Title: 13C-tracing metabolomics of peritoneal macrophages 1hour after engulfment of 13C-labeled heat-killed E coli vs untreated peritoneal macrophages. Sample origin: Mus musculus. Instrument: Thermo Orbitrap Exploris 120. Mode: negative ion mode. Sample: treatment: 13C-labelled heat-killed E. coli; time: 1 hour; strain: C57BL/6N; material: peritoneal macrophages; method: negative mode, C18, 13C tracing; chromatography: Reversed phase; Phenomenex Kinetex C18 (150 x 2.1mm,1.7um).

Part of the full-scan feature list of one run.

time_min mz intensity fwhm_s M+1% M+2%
2.20 221.082 1.3e5 2 - -
2.20 847.626 1.2e5 3 - -
2.20 574.451 1.1e6 2 37 -
2.20 847.523 6.4e5 1 - -
2.20 313.181 4.4e5 1 - -
2.20 645.532 4.1e5 2 63 -
2.20 441.286 3.2e5 4 - -
2.20 579.358 3.1e5 9 - -
2.20 302.234 2.7e5 2 - -
2.20 387.202 1.7e5 2 - -
2.20 160.935 1.6e5 2 - -
2.20 455.302 1.4e5 3 - -
2.21 426.188 9.2e5 10 - -
2.21 404.292 6.9e5 15 - -
2.21 389.331 6.5e5 16 - -
2.21 509.261 5.8e5 12 - -
2.21 137.892 2.4e5 11 - -
2.21 343.212 1.9e5 4 - -
2.21 471.264 6.3e5 21 - -
2.21 616.462 4.2e5 2 44 -
2.21 369.301 2.6e5 3 - -
2.21 223.028 2.2e5 4 - -
2.21 269.249 2.0e5 4 - -
2.21 143.108 1.7e5 3 - -
2.21 479.340 1.7e5 2 - -
2.22 389.288 5.7e5 10 - -
2.22 389.335 4.1e5 13 - -
2.22 843.483 3.0e5 2 - -
2.22 868.607 3.0e5 11 - -
2.22 411.312 2.8e5 3 - -
2.22 612.386 2.2e5 6 - -
2.22 341.270 2.1e5 3 - -
2.22 654.360 1.9e5 7 - -
2.22 499.328 1.5e5 5 - -
2.22 611.402 6.2e5 11 - -
2.22 347.262 3.5e5 19 - -
2.22 405.286 3.4e5 2 - -
2.22 363.185 3.1e5 8 - -
2.22 842.591 2.8e5 14 - -
2.22 547.422 2.6e5 11 - -
